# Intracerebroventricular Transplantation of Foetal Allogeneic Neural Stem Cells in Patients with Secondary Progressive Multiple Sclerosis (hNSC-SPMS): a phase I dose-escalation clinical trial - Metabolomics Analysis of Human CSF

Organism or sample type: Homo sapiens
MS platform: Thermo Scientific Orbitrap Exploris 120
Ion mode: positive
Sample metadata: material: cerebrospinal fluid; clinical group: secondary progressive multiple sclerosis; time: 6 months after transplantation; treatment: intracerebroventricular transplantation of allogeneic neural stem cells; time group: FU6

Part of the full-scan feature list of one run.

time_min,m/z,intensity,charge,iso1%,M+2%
3.78,556.8603,2.6e5,-,-,-
3.78,795.5753,2.4e5,2,81,-
3.78,676.8647,2.3e5,-,-,-
3.78,135.0029,2.3e5,-,-,-
3.78,218.9198,2.2e5,-,-,-
3.78,880.8270,2.1e5,-,-,-
3.78,624.8478,2.0e5,-,-,-
3.78,918.5425,1.8e5,1,60,-
3.78,411.0939,1.5e5,-,-,-
3.78,760.8228,1.5e5,-,-,-
3.78,907.8291,1.4e5,-,-,-
3.78,490.8693,1.4e5,-,-,-
3.78,795.2036,1.4e5,1,59,-
3.78,693.1177,1.4e5,1,63,-
3.78,900.5708,1.3e5,-,-,-
3.78,833.6506,1.3e5,1,55,-
3.78,931.2022,1.3e5,-,-,-
3.78,563.1254,1.2e5,-,-,-
3.78,422.8823,1.2e5,-,-,-
3.78,828.8103,1.1e5,-,-,-
3.78,383.2041,1.1e5,-,-,-
3.78,354.8948,1.1e5,-,-,-
3.78,284.9102,1.0e5,-,-,-
3.78,855.2075,9.9e4,1,74,52
3.78,353.2663,9.5e4,-,-,-
3.78,810.7028,9.2e4,-,-,-
3.78,933.2029,8.4e4,-,-,-
3.78,820.5833,8.2e4,2,67,-
3.78,598.8488,8.0e4,-,-,-
3.78,407.3463,7.3e4,-,-,-
3.78,771.5765,7.2e4,2,104,-
3.78,961.8131,7.2e4,-,-,-
3.78,844.6971,7.2e4,-,-,-
3.78,795.6083,6.9e4,-,-,-
3.78,321.2400,6.5e4,-,-,-
3.78,854.8257,6.3e4,-,-,-
3.78,914.8209,5.6e4,-,-,-
3.78,830.0709,5.4e4,-,-,-
3.78,879.1929,5.0e4,-,-,-
3.78,632.1908,4.8e4,-,-,-
